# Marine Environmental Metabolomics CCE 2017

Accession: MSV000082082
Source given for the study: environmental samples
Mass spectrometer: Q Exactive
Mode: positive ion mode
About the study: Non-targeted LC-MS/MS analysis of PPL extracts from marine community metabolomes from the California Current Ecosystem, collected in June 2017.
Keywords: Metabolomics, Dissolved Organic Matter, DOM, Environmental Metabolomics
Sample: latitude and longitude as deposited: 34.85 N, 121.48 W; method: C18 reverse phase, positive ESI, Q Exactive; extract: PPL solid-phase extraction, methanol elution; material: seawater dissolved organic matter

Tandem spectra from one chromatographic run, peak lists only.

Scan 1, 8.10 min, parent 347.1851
347.1845	1000;
329.2114	88;
329.1747	402;
311.1641	161;
301.1797	264;
285.1835	83;
283.1689	252;
269.1538	119;
199.1119	84;
185.1328	80;
173.1326	106;
173.0967	83;
171.1170	100;
161.0961	85;
159.1172	82;
159.0809	82;
157.1015	118;
149.0962	82;
147.0809	81;
145.1014	121;
135.0804	82;
133.1015	78;
131.0857	78;
121.1009	84;
119.0858	121;
109.1016	94;
105.0700	78;
95.0494	86

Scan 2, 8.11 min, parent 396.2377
396.2371	209;
378.2301	136;
361.2021	54;
360.2177	121;
285.1850	49;
229.1595	52;
179.1432	381;
165.0912	501;
163.1121	137;
161.1326	54;
161.0964	77;
143.0702	141;
140.1070	124;
139.1120	199;
137.0963	81;
135.1170	56;
133.1013	84;
123.0806	195;
121.1011	202;
115.0755	140;
109.1012	69;
107.0856	201;
97.0650	60;
95.0856	214;
95.0492	219;
93.0699	80;
83.0493	1000;
81.0702	55

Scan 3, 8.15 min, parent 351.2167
351.2168	705;
333.2061	712;
333.1682	407;
315.1956	954;
315.1583	253;
297.1843	245;
287.2000	1000;
287.1642	332;
273.1843	247;
269.1895	274;
227.1434	224;
195.1384	585;
187.1485	266;
177.1275	248;
163.1117	231;
161.1317	307;
159.1172	332;
147.1171	242;
145.1010	281;
135.1168	439;
133.1013	253;
121.1015	326;
119.0855	271;
109.1012	252;
107.0860	341;
95.0856	381;
93.0702	316;
81.0704	318

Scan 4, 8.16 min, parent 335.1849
335.1842	1000;
317.2114	172;
317.1748	501;
299.1631	215;
289.1798	411;
275.1638	180;
271.1696	287;
257.1528	160;
229.1591	153;
211.1480	150;
203.1064	153;
201.1273	170;
197.1327	171;
175.1122	172;
173.1325	232;
171.1171	203;
159.1172	200;
159.0803	150;
157.1010	239;
145.1016	203;
135.0806	191;
121.1012	182;
119.0861	244;
109.1014	157;
109.0649	168;
107.0857	228;
95.0857	181;
81.0702	172

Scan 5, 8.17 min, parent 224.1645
224.1648	1000;
206.1541	763;
178.1225	51;
164.1071	222;
163.0993	33;
155.9747	35;
152.1071	40;
150.0912	28;
138.0914	75;
113.9638	25;
110.0602	29

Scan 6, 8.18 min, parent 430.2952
430.2953	1000;
412.2852	59;
394.2750	48;
336.2540	42;
159.1168	47;
147.1170	52;
145.1013	53;
135.0805	47;
133.1014	54;
126.0914	79;
124.0759	76;
121.1013	93;
121.0649	97;
119.0856	80;
112.0757	743;
109.1012	84;
109.0648	136;
107.0856	104;
105.0699	45;
96.0808	758;
95.0856	61;
95.0491	153;
94.0653	60;
93.0699	105;
91.0543	62;
81.0701	76;
81.0575	48;
81.0337	79

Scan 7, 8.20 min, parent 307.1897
307.1896	318;
289.1799	291;
289.1438	76;
271.1695	173;
261.1856	148;
247.1693	85;
243.1751	122;
229.1582	116;
205.1227	95;
201.1642	80;
189.1271	106;
187.1115	97;
175.1118	73;
173.1330	83;
161.1336	92;
161.0964	74;
159.1172	115;
155.1068	1000;
149.0964	79;
147.1173	77;
145.1010	99;
133.1016	109;
119.0855	120;
113.0961	551;
109.0649	118;
107.0855	107;
97.0649	224;
95.0856	176

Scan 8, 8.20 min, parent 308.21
308.2119	1000;
291.1586	144;
290.1809	96;
273.1489	75;
262.1889	29;
224.1185	930;
156.1099	93;
155.1067	104;
114.0993	30;
113.0962	38;
97.0648	38;
95.0854	30

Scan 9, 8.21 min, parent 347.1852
347.1844	1000;
329.1744	325;
311.2008	85;
311.1637	172;
301.1793	238;
287.1638	96;
285.1489	107;
283.1693	209;
269.1529	88;
241.1591	97;
237.1645	80;
209.1331	78;
187.1124	80;
171.1166	78;
159.1173	92;
157.1014	84;
153.0913	122;
147.1169	77;
145.1014	76;
133.1016	113;
133.0648	76;
131.0859	84;
121.1014	98;
119.0859	85;
107.0857	97;
105.0701	101;
95.0856	89;
83.0494	75

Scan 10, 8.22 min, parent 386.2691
386.2697	1000;
345.1681	75;
255.1753	38;
213.1637	19;
175.1484	104;
173.1326	63;
171.1167	18;
163.0755	282;
159.1172	25;
151.0755	70;
149.1324	20;
147.1172	23;
145.1013	24;
133.1014	62;
131.0853	18;
130.0865	101;
121.1013	66;
119.0855	57;
112.0758	127;
111.0443	20;
107.0857	62;
105.0698	19;
95.0857	22;
95.0492	27;
93.0700	44;
86.0602	22;
83.0491	42;
81.0702	20

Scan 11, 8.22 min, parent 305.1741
305.1731	1000;
287.2000	126;
287.1638	427;
269.1532	170;
259.1689	365;
247.1331	170;
245.1539	249;
241.1592	150;
229.1220	98;
227.1432	130;
217.1222	125;
203.1060	180;
199.1487	96;
187.1120	130;
185.1331	145;
175.1119	105;
173.1323	146;
171.1169	138;
159.1170	215;
157.1014	122;
145.1015	161;
143.0854	110;
121.1013	120;
119.0863	141;
109.0648	148;
107.0857	125;
105.0700	115;
95.0855	96

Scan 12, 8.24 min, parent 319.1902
319.1901	1000;
301.1798	523;
301.1435	238;
283.1691	196;
273.1850	344;
273.1490	186;
255.1743	218;
255.1381	170;
245.1536	208;
241.1594	185;
227.1438	185;
203.1072	167;
185.1329	171;
175.1114	155;
173.1327	189;
173.0965	178;
171.1171	228;
159.1174	236;
157.1019	187;
149.0965	153;
145.1012	249;
133.1013	182;
121.1013	209;
119.0855	229;
107.0858	224;
105.0700	169;
95.0854	224;
93.0700	159

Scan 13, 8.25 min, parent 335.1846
335.1839	1000;
317.1747	396;
299.1646	202;
289.1799	225;
271.1692	280;
257.1538	138;
203.1072	121;
187.1120	141;
177.0910	126;
175.1121	144;
173.1329	136;
173.0965	150;
171.1173	137;
159.1172	217;
157.1014	140;
147.1169	123;
147.0804	129;
145.1018	145;
135.0805	134;
133.1014	172;
123.0805	125;
121.1012	162;
119.0860	167;
109.1014	132;
109.0649	183;
107.0858	135;
95.0858	121;
93.0700	136

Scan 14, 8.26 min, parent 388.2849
388.2852	1000;
370.2734	31;
370.2088	13;
347.1841	36;
240.1594	28;
222.1490	49;
200.1286	101;
182.1181	153;
175.1483	219;
173.1329	89;
171.1170	35;
164.1070	57;
159.1166	31;
147.1169	31;
145.1011	39;
143.0854	13;
142.0865	28;
133.1012	112;
131.0856	16;
121.1013	83;
119.0857	145;
109.0649	25;
107.0857	50;
105.0698	42;
95.0857	47;
93.0700	62;
81.0701	25;
81.0334	15

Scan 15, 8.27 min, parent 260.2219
260.2209	160;
242.2113	47;
199.1693	272;
106.0863	1000;
88.0758	533

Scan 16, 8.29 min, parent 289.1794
289.1793	1000;
271.1692	741;
271.1338	136;
253.1586	144;
243.1753	257;
243.1385	136;
231.1377	113;
229.1577	194;
229.1228	178;
225.1639	162;
213.1276	156;
201.1276	139;
197.1328	114;
189.1274	120;
187.1120	152;
185.1325	143;
183.1172	149;
175.1116	133;
171.1172	133;
159.1173	171;
157.1013	132;
147.0808	138;
145.1010	176;
133.1013	124;
119.0855	186;
109.0651	132;
107.0857	153;
95.0857	112

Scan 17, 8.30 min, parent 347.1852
347.1842	1000;
329.2122	84;
329.1747	388;
311.1640	143;
301.1794	206;
287.1647	161;
283.1693	241;
273.1853	84;
269.1536	85;
255.1739	71;
245.1180	69;
241.1591	66;
217.1233	74;
203.1070	93;
199.1117	85;
185.1330	73;
171.1169	96;
157.1013	96;
145.1013	78;
143.0861	67;
135.0804	88;
133.1014	87;
119.0855	95;
109.0648	80;
107.0856	103;
95.0855	87;
93.0699	78;
81.0702	89

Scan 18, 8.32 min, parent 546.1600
546.1615	1000;
510.1836	217;
457.3445	53;
387.6817	53;
323.8595	52;
311.7543	49;
231.9902	53;
220.1643	56;
146.0643	52;
145.0643	52;
140.0683	80;
133.0635	46;
107.0850	51

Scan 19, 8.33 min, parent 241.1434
241.1432	583;
223.1329	375;
205.1225	505;
195.1373	81;
187.1115	53;
181.1224	330;
179.1065	69;
177.1275	243;
169.0857	56;
167.0707	72;
165.0910	125;
163.1120	462;
161.0959	72;
159.1169	145;
153.1277	111;
145.1013	151;
135.1169	937;
133.1012	106;
125.0962	360;
123.0805	145;
121.1013	1000;
119.0856	180;
109.1013	89;
107.0856	253;
105.0701	57;
95.0855	122;
93.0700	86;
81.0699	74

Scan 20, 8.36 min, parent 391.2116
391.2132	256;
373.2011	90;
355.1909	49;
345.2055	43;
327.1947	60;
167.0340	106;
149.0236	1000;
107.0860	37

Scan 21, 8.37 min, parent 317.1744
317.1740	1000;
299.2002	123;
299.1638	350;
281.1529	108;
271.1695	264;
257.1534	113;
253.1590	109;
239.1426	91;
215.1077	117;
211.1484	109;
199.1122	94;
197.1327	96;
187.1119	137;
183.1173	132;
173.0966	102;
171.1171	174;
159.1170	139;
145.1015	108;
135.0807	112;
133.1012	179;
131.0860	94;
121.1015	99;
119.0857	121;
109.1013	138;
109.0648	103;
107.0856	128;
95.0857	104;
81.0703	100

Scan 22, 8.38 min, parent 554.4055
554.4059	1000;
536.3956	192;
518.3845	135;
500.3734	56;
480.3695	53;
462.3584	63;
444.3479	56;
426.3354	17;
312.2165	107;
294.2065	41;
284.2222	23;
266.2122	17;
240.1597	15;
238.1805	73;
210.1853	14;
196.1336	14;
156.1021	94;
147.1169	24;
138.0916	17;
133.1013	19;
124.1123	13;
121.1011	17;
119.0854	15;
110.0965	23;
107.0858	18;
102.0549	20;
95.0857	50;
81.0701	13

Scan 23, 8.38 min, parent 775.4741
775.4742	1000;
757.4605	887;
739.4513	63;
697.4414	413;
679.4335	60;
330.1581	44;
264.2361	46;
255.7959	47;
242.0806	42;
136.0751	49

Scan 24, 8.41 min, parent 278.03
261.1508	41;
255.0125	137;
250.0056	989;
231.9954	1000;
231.9328	37;
213.9232	80;
184.9384	32;
173.1315	37;
107.0854	51;
86.0676	32

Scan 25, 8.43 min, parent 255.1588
255.1592	79;
195.1381	1000;
193.1592	35;
191.1433	32;
167.1432	78;
151.1483	105;
149.1327	115;
139.0755	104;
137.0962	57;
125.0963	39;
109.1013	151;
95.0857	39

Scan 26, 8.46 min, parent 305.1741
305.1730	715;
287.1990	133;
287.1644	1000;
269.1534	139;
259.1689	234;
245.1540	128;
241.1591	219;
227.1434	240;
205.1223	89;
203.1431	86;
203.1065	89;
199.1479	142;
199.1115	88;
189.1274	97;
187.1120	205;
185.1327	145;
175.1123	89;
171.1172	114;
161.0967	136;
159.1171	202;
157.1013	109;
145.1012	93;
133.1012	139;
119.0856	214;
107.0854	104;
105.0700	100;
95.0855	88;
83.0492	146

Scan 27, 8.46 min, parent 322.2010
322.2016	138;
305.1746	225;
287.1639	1000;
269.1534	74;
241.1596	61;
227.1438	67;
189.1272	34;
187.1120	73;
173.0963	34;
119.0857	101;
83.0493	40

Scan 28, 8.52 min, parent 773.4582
773.4601	1000;
755.4536	55;
713.4374	362;
695.4244	102;
677.4191	66;
560.2177	18;
77.0537	13

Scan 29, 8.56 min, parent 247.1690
247.1691	1000;
229.1586	479;
229.1229	177;
211.1484	469;
205.1590	459;
201.1645	157;
199.1482	157;
187.1482	511;
183.1169	159;
177.1277	177;
171.1170	221;
169.1013	249;
159.1170	461;
157.1015	293;
155.0856	264;
147.1169	231;
145.1013	262;
133.1012	208;
131.0857	343;
124.0870	245;
119.0856	173;
109.0649	542;
107.0856	220;
105.0700	413;
95.0857	178;
93.0700	207;
83.0493	238;
81.0700	340

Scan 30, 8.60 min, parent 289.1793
289.1789	1000;
271.1689	633;
271.1327	197;
243.1751	264;
231.1379	207;
229.1586	208;
229.1223	127;
225.1645	133;
225.1277	73;
213.1269	128;
201.1268	124;
189.1275	130;
187.1115	154;
185.1328	149;
183.1172	74;
173.1329	143;
173.0963	136;
171.1169	151;
169.1010	74;
159.1169	191;
157.1018	171;
145.1012	185;
135.0807	113;
133.1013	197;
119.0857	130;
105.0698	161;
95.0856	114;
81.0700	69

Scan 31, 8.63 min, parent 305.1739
305.1727	1000;
287.2003	213;
287.1638	435;
269.1897	83;
269.1528	104;
259.1695	224;
245.1535	163;
241.1584	83;
227.1434	90;
199.1484	110;
187.1121	79;
185.1327	115;
173.1328	96;
171.1171	105;
163.0754	263;
161.0965	85;
159.1169	153;
157.1013	115;
145.1014	106;
133.1013	82;
131.0854	93;
125.0962	104;
121.1013	122;
119.0856	97;
109.0649	108;
107.0856	174;
95.0856	113;
81.0702	87

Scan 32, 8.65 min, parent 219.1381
219.1382	601;
191.1068	83;
177.0912	1000;
173.1326	52;
164.0834	226;
163.0756	158;
159.1175	35;
159.0808	36;
149.0959	46;
149.0598	44;
145.1014	32;
135.0804	39;
135.0442	40;
131.0860	43;
121.0649	51

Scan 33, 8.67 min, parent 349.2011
349.1996	1000;
331.1908	703;
313.1796	372;
303.1956	171;
303.1588	178;
289.1798	170;
285.1848	441;
271.1687	220;
267.1755	174;
203.1074	191;
187.1120	187;
183.1170	171;
175.1118	184;
171.1170	241;
161.0966	169;
159.1172	291;
159.0807	176;
157.1012	175;
149.0963	169;
145.1014	180;
135.0807	176;
133.1013	211;
123.0805	169;
119.0857	235;
109.1014	211;
109.0650	205;
107.0857	241;
105.0700	171

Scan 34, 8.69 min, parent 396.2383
396.2397	185;
378.2279	186;
360.2170	89;
355.1528	73;
239.1798	49;
223.0974	49;
214.1442	70;
179.1433	320;
172.1340	53;
165.0914	844;
163.1124	112;
156.1390	68;
143.0705	90;
140.1070	92;
139.1120	351;
137.0966	127;
133.1018	47;
123.0806	191;
121.1013	294;
115.0756	98;
109.1015	48;
107.0858	79;
97.0650	52;
95.0857	279;
95.0493	406;
93.0701	119;
83.0494	1000;
81.0703	57

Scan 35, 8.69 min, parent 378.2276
333.2054	53;
165.0914	1000;
156.1389	64;
139.1120	396;
137.0963	197;
123.0808	35;
121.1013	277;
95.0857	224;
95.0493	785;
93.0702	114

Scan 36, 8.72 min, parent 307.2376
307.2384	590;
289.2275	1000;
289.1788	99;
289.1438	43;
271.1699	62;
261.2326	248;
261.1855	61;
261.1492	38;
247.1700	38;
243.1738	43;
243.1387	38;
205.1226	49;
187.1125	46;
173.1331	49;
173.0969	45;
161.0964	40;
159.1173	62;
145.1014	51;
133.1011	73;
121.1014	60;
119.0856	59;
112.1122	91;
109.1015	56;
109.0653	42;
107.0856	64;
99.0443	139;
95.0857	41;
81.0700	37

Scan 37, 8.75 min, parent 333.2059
333.2061	1000;
315.1965	474;
315.1582	241;
297.1852	184;
297.1487	128;
287.2006	463;
287.1646	192;
273.1498	129;
269.1898	127;
213.1279	126;
199.1114	120;
187.1122	123;
185.1331	141;
173.1333	158;
171.1175	143;
167.1071	204;
159.1173	321;
157.1015	159;
147.1173	163;
145.1018	265;
133.1015	197;
121.1015	155;
119.0858	148;
107.0857	269;
105.0701	125;
95.0856	272;
93.0701	174;
81.0702	134

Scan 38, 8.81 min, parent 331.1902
331.1893	1000;
313.2150	46;
313.1798	303;
313.1458	51;
295.1698	109;
285.1845	237;
271.1699	123;
267.1747	83;
253.1588	94;
229.1223	83;
225.1641	83;
213.1281	46;
211.1122	83;
199.1485	71;
185.1330	79;
183.1174	87;
173.1333	91;
171.1172	135;
157.1012	67;
145.1014	81;
135.0806	86;
131.0856	76;
119.0857	79;
107.0855	116;
105.0700	88;
95.0491	86;
85.0287	71;
81.0702	77

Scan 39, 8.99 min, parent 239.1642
239.1643	1000;
221.1539	432;
221.1178	38;
203.1070	17;
193.1588	42;
193.1224	465;
179.1067	173;
175.1482	17;
165.0913	17;
161.0965	31;
155.1069	16;
151.0755	121;
147.1168	34;
137.0962	360;
135.0802	18;
133.1015	19;
123.0799	29;
121.1012	20;
119.0852	34;
109.1011	47;
109.0649	184;
107.0855	38;
105.0703	16;
95.0856	43;
89.0599	18;
85.0650	324;
81.0700	17

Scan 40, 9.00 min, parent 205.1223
205.1225	906;
187.1120	68;
163.1123	50;
163.0754	41;
159.1171	119;
149.0600	63;
145.1013	62;
137.0962	277;
135.0441	205;
131.9746	44;
121.0646	54;
121.0285	855;
119.0856	37;
113.9638	56;
109.1012	55;
109.0649	61;
95.0492	1000;
93.0699	30;
83.0491	41

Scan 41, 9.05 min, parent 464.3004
464.3015	1000;
446.2912	316;
428.2801	102;
228.1595	69;
210.1490	99;
150.1278	29;
98.0965	666

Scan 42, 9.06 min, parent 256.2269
256.2274	57;
238.2167	356;
196.2061	1000;
179.1797	59;
154.1228	77;
140.1434	31;
123.1169	83;
112.1121	127;
109.1013	193;
100.1119	35;
97.1013	68;
95.0856	272;
83.0858	40;
81.0701	199

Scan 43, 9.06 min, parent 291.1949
291.1949	416;
273.1849	1000;
255.1746	155;
245.1899	38;
231.1746	295;
231.1398	56;
229.1589	146;
227.1797	56;
217.1226	36;
215.1436	52;
213.1638	74;
211.1482	76;
203.1432	102;
199.1118	35;
189.1277	48;
187.1485	33;
175.1120	139;
173.1327	36;
171.1170	61;
161.1327	42;
157.1020	37;
149.0965	41;
145.1011	34;
133.1015	79;
119.0856	53;
107.0856	50;
95.0857	46;
95.0494	32

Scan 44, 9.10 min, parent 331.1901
331.1894	1000;
313.2168	68;
313.1797	297;
313.1465	51;
295.1693	84;
285.1848	252;
285.1518	47;
271.1695	227;
267.1745	91;
253.1587	72;
229.1218	69;
211.1489	84;
197.1329	74;
183.1168	81;
171.1168	260;
159.1172	92;
157.1017	100;
151.0755	73;
145.1010	69;
143.0859	98;
133.1015	75;
123.0807	85;
121.1014	79;
119.0858	115;
107.0855	91;
95.0857	78;
83.0495	104;
81.0703	70

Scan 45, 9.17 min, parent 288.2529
288.2538	345;
227.2009	548;
106.0864	229;
88.0759	1000

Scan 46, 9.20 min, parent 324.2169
307.1897	36;
249.1485	86;
231.1383	106;
205.1220	49;
155.1068	1000;
151.0755	79;
113.0962	190;
109.0648	43;
97.0649	96;
95.0856	47

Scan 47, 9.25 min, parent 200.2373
200.2374	1000;
176.9724	50;
169.9777	20;
158.9615	111;
153.9560	77;
146.9615	286;
135.9456	109;
128.9508	316;
125.9611	52;
114.9718	34;
107.9505	39;
106.9789	20;
90.9479	23;
88.9686	63;
85.1013	22

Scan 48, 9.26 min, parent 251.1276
251.1262	305;
233.1530	76;
209.1174	455;
193.0864	82;
191.1067	485;
173.0963	1000;
163.1121	109;
153.0913	63;
153.0550	61;
149.0964	66;
149.0602	57;
147.1170	89;
145.1013	564;
135.0806	124;
127.0393	59;
121.1011	75;
121.0647	71;
119.0857	91;
111.0805	176;
111.0444	76;
109.0649	982;
107.0857	144;
105.0701	139;
99.0442	178;
95.0493	150;
93.0700	373;
91.0545	57;
81.0701	68

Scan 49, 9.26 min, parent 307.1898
307.1895	1000;
289.2236	63;
289.1795	361;
271.1699	137;
261.1856	121;
249.1471	91;
247.1698	72;
243.1747	145;
231.1382	134;
189.1276	64;
187.1482	57;
187.1118	77;
179.0706	59;
177.1272	59;
175.1119	62;
173.1328	65;
167.0705	84;
159.1171	83;
149.0597	78;
135.0806	61;
133.1014	105;
123.1171	121;
123.0803	56;
121.1013	110;
119.0857	73;
109.1013	57;
107.0855	62;
95.0855	71

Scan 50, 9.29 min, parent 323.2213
323.2219	626;
305.2102	125;
231.1746	937;
213.1639	857;
203.1795	219;
203.1438	121;
189.1644	120;
171.1169	368;
159.1172	120;
157.1016	214;
149.0966	155;
147.1169	786;
145.1013	301;
143.0856	123;
135.1168	391;
133.1013	1000;
131.0856	353;
121.1013	550;
119.0856	396;
109.1013	127;
107.0857	225;
105.0699	353;
99.0804	144;
95.0857	197;
93.0700	260;
91.0543	347;
81.0701	258;
79.0544	170

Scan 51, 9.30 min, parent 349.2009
349.2032	1000;
331.1907	597;
313.1795	326;
303.1942	399;
285.1847	511;
275.1638	204;
271.1697	243;
257.1539	545;
229.1230	288;
221.1175	220;
219.1021	317;
203.1068	295;
193.0866	197;
189.1281	194;
183.1171	202;
173.1332	229;
163.1122	237;
159.1171	280;
157.1015	348;
147.1170	205;
133.1012	267;
121.1014	248;
119.0857	282;
109.1014	225;
107.0857	405;
105.0699	294;
95.0856	314;
93.0699	254
